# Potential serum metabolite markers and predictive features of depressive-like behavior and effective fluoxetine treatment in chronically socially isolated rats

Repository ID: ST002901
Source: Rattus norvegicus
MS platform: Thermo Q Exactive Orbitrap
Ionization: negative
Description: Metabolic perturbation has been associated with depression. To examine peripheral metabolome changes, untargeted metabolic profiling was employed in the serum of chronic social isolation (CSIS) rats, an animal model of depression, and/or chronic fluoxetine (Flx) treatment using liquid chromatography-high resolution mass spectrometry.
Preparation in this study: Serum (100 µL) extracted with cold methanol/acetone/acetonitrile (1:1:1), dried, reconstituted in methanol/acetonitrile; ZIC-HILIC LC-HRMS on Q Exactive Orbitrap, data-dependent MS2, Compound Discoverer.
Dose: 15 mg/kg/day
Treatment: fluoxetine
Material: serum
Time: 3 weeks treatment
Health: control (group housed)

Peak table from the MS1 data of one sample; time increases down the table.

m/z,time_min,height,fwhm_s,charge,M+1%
89.0070,4.58,1.4e4,125,-,-
271.9576,4.58,1.3e4,33,-,-
134.8959,4.63,3.9e5,23,-,-
79.9567,4.63,1.5e5,20,-,-
399.0504,4.63,1.2e5,23,1,22
162.8401,4.63,9.6e4,20,-,-
229.0486,4.63,5.8e4,16,-,-
709.2840,4.63,5.1e4,26,1,39
211.9839,4.63,4.5e4,26,-,-
491.0797,4.63,4.1e4,20,-,-
398.9358,4.63,2.9e4,26,-,-
794.3436,4.63,2.7e4,20,-,-
736.1357,4.63,2.7e4,13,-,-
310.1156,4.63,2.7e4,16,-,-
276.0181,4.63,2.3e4,26,-,-
141.8690,4.63,1.2e4,36,-,-
611.1108,4.63,1.0e4,26,-,-
655.0485,4.69,3.6e5,20,1,31
442.0383,4.69,3.6e5,20,1,17
132.0466,4.69,2.7e5,20,-,-
160.8430,4.69,1.2e5,26,-,-
638.0216,4.69,1.2e5,20,1,26
80.9656,4.69,7.3e4,16,-,-
345.0550,4.69,6.5e4,20,-,-
74.6774,4.69,3.9e4,13,-,-
661.1110,4.69,3.8e4,13,-,-
718.5213,4.69,2.7e4,26,-,-
179.8835,4.69,1.9e4,26,-,-
210.9947,4.69,1.9e4,23,-,-
80.9647,4.69,1.7e4,20,-,-
311.9274,4.69,1.6e4,23,-,-
700.1061,4.69,1.4e4,16,-,-
109.0420,4.69,1.4e4,69,-,-
229.9766,4.74,3.2e5,23,1,8
212.0114,4.74,2.4e5,20,-,-
86.0001,4.74,2.2e5,29,-,-
79.9572,4.74,1.9e5,13,-,-
388.0345,4.74,9.0e4,20,-,-
211.9190,4.74,5.7e4,20,-,-
212.0196,4.74,5.3e4,20,-,-
108.0468,4.74,4.8e4,23,-,-
409.0234,4.74,4.7e4,23,-,-
135.8959,4.74,4.7e4,33,-,-
327.0447,4.74,4.6e4,20,-,-
470.0694,4.74,4.6e4,23,1,30
279.9896,4.74,3.9e4,26,-,-
541.1606,4.74,3.7e4,16,-,-
152.0365,4.74,3.7e4,20,-,-
218.0358,4.74,3.1e4,26,-,-
169.8351,4.74,2.9e4,20,-,-
660.0044,4.74,2.8e4,23,-,-
167.8376,4.74,2.8e4,20,-,-
504.9684,4.74,2.6e4,16,-,-
115.0162,4.74,2.6e4,13,-,-
885.0864,4.74,2.2e4,16,-,-
145.0153,4.74,2.2e4,30,-,-
324.0156,4.74,1.2e4,20,-,-
81.9524,4.74,8.9e3,13,-,-
134.8960,4.79,4.0e5,16,-,-
446.9937,4.79,3.7e5,29,1,18
203.0376,4.79,3.7e5,40,1,7
137.0368,4.79,2.9e5,13,1,6
136.8928,4.79,9.3e4,39,-,-
219.0323,4.79,9.0e4,39,-,-
202.0413,4.79,8.8e4,46,-,-
677.0303,4.79,6.8e4,23,1,26
89.0153,4.79,5.7e4,56,-,-
445.0016,4.79,4.9e4,16,-,-
278.0702,4.79,4.3e4,26,-,-
89.0359,4.79,4.0e4,20,-,-
380.1748,4.79,3.8e4,76,-,-
340.0106,4.79,3.4e4,16,-,-
132.9014,4.79,3.2e4,26,-,-
466.9837,4.79,2.8e4,20,-,-
293.1241,4.79,2.7e4,33,-,-
512.0843,4.79,2.7e4,20,-,-
242.0130,4.79,2.7e4,16,-,-
445.1900,4.79,2.4e4,26,-,-
386.0663,4.79,1.9e4,40,-,-
498.1011,4.79,1.8e4,23,-,-
98.0257,4.79,9.1e3,40,-,-
387.0507,4.85,9.4e4,16,-,-
299.0772,4.85,6.2e4,20,-,-
269.9609,4.85,4.7e4,16,-,-
431.0768,4.85,4.4e4,13,-,-
462.9678,4.85,2.9e4,29,-,-
93.0466,4.85,2.0e4,13,-,-
681.9855,4.85,1.9e4,13,-,-
253.0928,4.85,1.9e4,49,-,-
106.0057,4.85,7.7e3,36,-,-
296.9797,4.90,1.2e5,13,-,-
173.0575,4.90,9.0e4,17,-,-
246.9918,4.90,8.2e4,20,-,-
294.1017,4.90,7.3e4,20,-,-
209.0673,4.90,6.8e4,43,-,-
206.0134,4.90,4.1e4,17,-,-
201.0354,4.90,2.3e4,33,-,-
405.2129,4.90,1.5e4,36,-,-
410.0162,4.90,1.4e4,13,-,-
174.0780,4.90,1.0e4,27,-,-
129.0570,4.96,2.2e5,67,-,-
218.0674,4.96,1.9e5,20,-,-
130.0521,4.96,1.0e5,46,-,-
199.0386,4.96,6.5e4,20,-,-
259.0180,4.96,3.1e4,17,-,-
158.0468,4.96,3.0e4,20,-,-
512.2686,4.96,2.7e4,23,-,-
277.0828,4.96,2.3e4,20,-,-
114.0209,4.96,2.2e4,33,-,-
277.0736,4.96,1.7e4,37,-,-
352.1434,4.96,1.7e4,30,-,-
188.0572,4.96,1.3e4,33,-,-
375.1945,4.96,1.1e4,20,-,-
66.0097,5.01,1.1e5,56,-,-
89.0023,5.01,6.5e4,33,-,-
247.0633,5.01,5.4e4,17,-,-
220.9766,5.01,5.0e4,27,-,-
263.0580,5.01,3.5e4,17,-,-
254.9999,5.01,3.1e4,20,-,-
138.0319,5.01,3.0e4,30,-,-
189.9978,5.01,2.7e4,37,-,-
115.0051,5.01,2.5e4,33,-,-
531.8536,5.01,1.4e4,17,-,-
254.8723,5.01,1.4e4,20,-,-
150.9926,5.01,1.1e4,53,-,-
233.0283,5.01,1.0e4,17,-,-
141.9249,5.01,1.0e4,70,-,-
204.0129,5.01,9.9e3,37,-,-
128.9609,5.01,8.0e3,33,-,-
230.9971,5.07,3.7e5,23,1,10
185.0229,5.07,2.0e5,30,-,-
149.0465,5.07,1.9e5,17,-,-
195.0516,5.07,1.3e5,53,-,-
146.9671,5.07,1.3e5,33,-,-
71.0139,5.07,1.1e5,53,-,-
187.0200,5.07,7.1e4,27,-,-
131.0361,5.07,6.8e4,20,-,-
239.0775,5.07,5.4e4,23,-,-
553.3017,5.07,5.2e4,20,-,-
323.0705,5.07,4.9e4,23,-,-
63.7466,5.07,4.1e4,23,-,-
176.0184,5.07,4.0e4,27,-,-
212.0417,5.07,3.6e4,30,-,-
248.0775,5.07,3.4e4,27,-,-
162.9791,5.07,2.3e4,46,-,-
260.0020,5.07,2.0e4,20,-,-
306.1016,5.07,1.4e4,30,-,-
112.0418,5.07,1.3e4,27,-,-
217.0333,5.07,1.3e4,13,-,-
176.9945,5.07,1.2e4,60,-,-
232.0072,5.07,1.2e4,17,-,-
353.2001,5.07,1.1e4,60,-,-
98.9078,5.07,9.3e3,50,-,-
146.0293,5.07,7.1e3,23,-,-
157.0278,5.13,9.1e4,10,-,-
188.0030,5.13,5.4e4,23,-,-
156.0313,5.13,2.5e4,27,-,-
297.1528,5.13,1.4e4,87,-,-
162.0240,5.13,1.3e4,20,-,-
348.1122,5.13,1.2e4,23,-,-
90.0105,5.13,8.5e3,36,-,-
186.9152,5.13,7.8e3,23,-,-
112.9890,5.13,7.7e3,27,-,-
335.1096,5.18,1.7e5,17,1,22
351.1044,5.18,1.0e5,17,-,-
458.0875,5.18,7.7e4,13,-,-
125.0732,5.18,6.4e4,20,-,-
272.0500,5.18,5.9e4,17,-,-
204.0517,5.18,4.6e4,23,-,-
365.1202,5.18,4.4e4,13,-,-
305.0334,5.18,3.8e4,17,-,-
378.1590,5.18,3.3e4,33,-,-
330.0920,5.18,2.4e4,20,-,-
232.0831,5.18,2.3e4,17,-,-
155.0474,5.18,2.1e4,20,-,-
421.1100,5.18,2.0e4,13,-,-
168.9822,5.18,1.2e4,23,-,-
326.1875,5.18,1.2e4,30,-,-
167.0570,5.23,4.0e5,17,-,-
219.0685,5.23,2.7e5,17,1,11
159.0253,5.23,2.1e5,17,-,-
250.0681,5.23,1.6e5,23,1,8
235.0634,5.23,1.5e5,17,-,-
251.0945,5.23,1.4e5,13,-,-
132.0314,5.23,1.3e5,23,-,-
145.0630,5.23,8.7e4,17,-,-
433.1576,5.23,8.5e4,17,-,-
308.1097,5.23,8.1e4,20,-,-
265.0828,5.23,7.3e4,13,-,-
223.0497,5.23,6.7e4,17,-,-
218.0722,5.23,6.0e4,17,-,-
127.0525,5.23,5.5e4,20,-,-
205.0723,5.23,5.0e4,27,-,-
249.0788,5.23,4.8e4,17,-,-
89.0343,5.23,4.2e4,69,-,-
190.0728,5.23,3.9e4,40,-,-
236.0601,5.23,3.1e4,17,-,-
204.0881,5.23,3.0e4,47,-,-
234.0668,5.23,2.9e4,17,-,-
169.0628,5.23,2.8e4,20,-,-
143.0836,5.23,2.6e4,17,-,-
269.1141,5.23,2.5e4,20,-,-
225.0464,5.23,2.4e4,13,-,-
121.9453,5.23,2.3e4,37,-,-
458.1234,5.23,2.2e4,17,-,-
177.0299,5.23,1.8e4,92,-,-
188.0701,5.23,1.6e4,20,-,-
230.0672,5.23,1.6e4,20,-,-
400.0817,5.23,1.5e4,23,-,-
417.1768,5.23,1.5e4,20,-,-
303.0723,5.23,1.5e4,33,-,-
124.0164,5.23,1.4e4,53,-,-
124.9727,5.23,1.4e4,123,-,-
247.0280,5.23,1.4e4,20,-,-
186.0264,5.23,1.4e4,20,-,-
88.0411,5.23,1.2e4,33,-,-
217.9853,5.23,9.1e3,17,-,-
86.0001,5.29,3.3e5,37,-,-
185.0133,5.29,2.2e5,20,-,-
73.0296,5.29,9.1e4,113,-,-
211.0829,5.29,6.5e4,17,-,-
411.1077,5.29,6.3e4,20,-,-
438.1265,5.29,3.6e4,17,-,-
61.9895,5.29,3.4e4,27,-,-
194.9611,5.29,3.3e4,23,-,-
255.0885,5.29,2.0e4,33,-,-
84.9911,5.29,1.1e4,56,-,-
173.0076,5.29,1.1e4,33,-,-
283.0881,5.29,1.1e4,13,-,-
188.9504,5.35,7.1e4,126,-,-
89.0159,5.35,5.3e4,37,-,-
234.0080,5.35,4.9e4,17,-,-
201.0542,5.35,3.9e4,20,-,-
421.1359,5.35,3.0e4,20,-,-
165.0777,5.35,2.7e4,23,-,-
102.0207,5.35,1.1e4,47,-,-
134.0552,5.35,9.6e3,36,-,-
131.0555,5.35,7.3e3,30,-,-
119.9482,5.40,6.9e4,40,-,-
431.1419,5.40,6.8e4,17,-,-
456.0721,5.40,6.2e4,17,-,-
94.9258,5.40,3.4e4,33,-,-
337.0387,5.40,2.1e4,30,-,-
133.0150,5.40,1.9e4,40,-,-
539.2859,5.40,1.4e4,13,-,-
143.0724,5.40,1.2e4,100,-,-
80.9752,5.40,8.7e3,37,-,-
521.0714,5.46,7.9e4,17,1,19
197.0462,5.46,6.8e4,23,-,-
89.0472,5.46,6.1e4,63,-,-
92.9286,5.46,4.8e4,40,-,-
367.0450,5.46,4.2e4,23,-,-
341.0795,5.46,3.5e4,17,-,-
293.1102,5.46,3.4e4,23,-,-
408.9606,5.46,3.0e4,17,-,-
489.1837,5.46,2.5e4,13,-,-
206.0499,5.46,2.4e4,37,-,-
182.0229,5.46,2.3e4,23,-,-
571.1408,5.46,2.2e4,13,-,-
480.1261,5.46,2.2e4,13,-,-
569.2538,5.46,1.9e4,17,-,-
294.0651,5.46,1.7e4,27,-,-
136.9925,5.46,1.2e4,37,-,-
343.1394,5.46,1.2e4,43,-,-
145.0418,5.46,1.1e4,13,-,-
230.1148,5.51,3.7e5,17,1,9
111.0213,5.51,3.5e5,17,1,4
110.0261,5.51,3.1e5,17,-,-
331.0783,5.51,2.6e5,17,1,17
487.1316,5.51,2.3e5,17,-,-
363.1045,5.51,2.3e5,17,1,14
472.0664,5.51,1.9e5,17,1,19
200.0571,5.51,1.7e5,17,-,-
140.0365,5.51,1.4e5,17,-,-
523.1080,5.51,1.2e5,17,1,15
419.0945,5.51,1.2e5,20,1,15
375.1297,5.51,1.1e5,20,1,13
404.9665,5.51,9.9e4,20,-,-
406.9631,5.51,9.7e4,20,-,-
160.8430,5.51,9.5e4,37,-,-
122.0260,5.51,9.1e4,20,-,-
162.8401,5.51,8.6e4,37,-,-
93.0101,5.51,6.2e4,60,-,-
474.1840,5.51,5.9e4,17,-,-
244.0597,5.51,5.7e4,17,-,-
148.0415,5.51,5.0e4,20,-,-
280.9502,5.51,4.8e4,13,-,-
365.0658,5.51,4.1e4,17,-,-
124.0416,5.51,3.9e4,17,-,-
495.1173,5.51,3.8e4,13,-,-
393.1151,5.51,3.6e4,27,-,-
371.0054,5.51,3.5e4,17,-,-
60.7666,5.51,3.4e4,17,-,-
82.0303,5.51,3.3e4,20,-,-
280.0360,5.51,3.2e4,17,-,-
373.0025,5.51,3.1e4,13,-,-
153.0316,5.51,2.8e4,23,-,-
69.7611,5.51,2.5e4,13,-,-
134.0008,5.51,2.3e4,109,-,-
468.9725,5.51,2.3e4,17,-,-
291.0983,5.51,2.2e4,20,-,-
94.0054,5.51,2.2e4,30,-,-
255.8221,5.51,2.2e4,27,-,-
189.8588,5.51,2.1e4,56,-,-
120.9978,5.51,2.0e4,40,-,-
118.0173,5.51,1.9e4,60,-,-
102.9579,5.51,1.8e4,43,-,-
145.9246,5.51,1.8e4,20,-,-
391.0996,5.51,1.8e4,17,-,-
125.8744,5.51,1.7e4,27,-,-
282.9474,5.51,1.7e4,13,-,-
116.9222,5.51,1.6e4,56,-,-
555.2384,5.51,1.6e4,13,-,-
216.0565,5.51,1.6e4,70,-,-
141.8691,5.51,1.5e4,37,-,-
118.0061,5.51,1.3e4,97,-,-
418.1104,5.51,1.3e4,13,-,-
151.0160,5.51,1.2e4,23,-,-
147.0674,5.51,9.5e3,60,-,-
171.0672,5.51,8.4e3,17,-,-
138.8613,5.51,7.9e3,30,-,-
66.0097,5.57,1.6e5,23,-,-
152.0363,5.57,1.4e5,17,-,-
244.0285,5.57,4.8e4,23,-,-
145.0517,5.57,4.3e4,103,-,-
311.0497,5.57,3.9e4,17,-,-
240.9791,5.57,3.7e4,37,-,-
79.9568,5.57,3.4e4,30,-,-
357.0553,5.57,2.7e4,17,-,-
164.8370,5.57,2.5e4,33,-,-
361.0879,5.57,2.5e4,20,-,-
187.1097,5.57,2.2e4,23,-,-
123.9722,5.57,2.2e4,17,-,-
360.9982,5.57,1.7e4,17,-,-
509.2171,5.57,1.4e4,17,-,-
111.0101,5.57,1.2e4,60,-,-
182.9976,5.57,8.2e3,20,-,-
484.0666,5.62,3.9e5,13,1,20
173.0100,5.62,1.5e5,20,-,-
197.8086,5.62,1.5e5,23,-,-
199.8057,5.62,7.1e4,23,-,-
475.0660,5.62,6.3e4,17,-,-
513.1360,5.62,5.9e4,17,-,-
180.8797,5.62,3.5e4,23,-,-
485.9783,5.62,3.2e4,13,-,-
505.0768,5.62,3.2e4,13,-,-
307.9692,5.62,3.1e4,23,-,-
402.1155,5.62,2.8e4,17,-,-
583.2555,5.62,2.7e4,17,-,-
297.9555,5.62,2.0e4,17,-,-
194.0828,5.62,1.4e4,80,-,-
426.0148,5.62,1.4e4,13,-,-
203.0568,5.62,1.3e4,50,-,-
191.0107,5.62,1.3e4,57,-,-
129.0400,5.62,1.1e4,67,-,-
127.0412,5.62,1.0e4,37,-,-
160.0414,5.68,3.8e5,20,-,-
261.0073,5.68,2.2e5,20,1,8
203.0376,5.68,2.1e5,67,1,7
269.0666,5.68,2.1e5,17,1,12
536.2095,5.68,1.4e5,13,1,25
195.8114,5.68,1.1e5,67,-,-
83.0255,5.68,1.0e5,159,-,-
217.0529,5.68,9.4e4,60,-,-
135.9721,5.68,8.7e4,47,-,-
246.9917,5.68,7.9e4,20,-,-
178.8813,5.68,7.6e4,43,-,-
186.0463,5.68,6.4e4,67,-,-
152.9986,5.68,6.0e4,17,-,-
163.9093,5.68,3.7e4,23,-,-
554.3156,5.68,3.7e4,20,-,-
183.0054,5.68,3.2e4,123,-,-
201.0232,5.68,2.7e4,40,-,-
758.3545,5.68,2.6e4,17,-,-
525.2705,5.68,2.5e4,17,-,-
159.0338,5.68,2.3e4,17,-,-
502.9837,5.68,2.0e4,13,-,-
181.0339,5.68,1.8e4,17,-,-
332.0624,5.68,1.6e4,24,-,-
188.0461,5.68,1.5e4,60,-,-
89.0423,5.68,1.3e4,80,-,-
165.0566,5.68,1.3e4,57,-,-
204.9449,5.68,1.2e4,44,-,-
118.0241,5.68,1.0e4,120,-,-
158.0468,5.73,1.1e5,24,-,-
481.0016,5.73,5.3e4,13,-,-
188.9870,5.73,4.8e4,17,-,-
265.0112,5.73,3.4e4,17,-,-
324.9746,5.73,3.4e4,17,-,-
279.9586,5.73,9.1e3,17,-,-
231.0988,5.79,2.8e5,20,1,10
308.1172,5.79,2.7e5,20,1,14
473.1808,5.79,1.3e5,13,-,-
507.1650,5.79,9.5e4,13,-,-
155.0473,5.79,9.1e4,17,-,-
567.1291,5.79,6.3e4,13,-,-
470.3484,5.79,4.6e4,13,-,-
236.9714,5.79,4.5e4,13,-,-
412.1394,5.79,2.3e4,13,-,-
294.0943,5.79,2.1e4,17,-,-
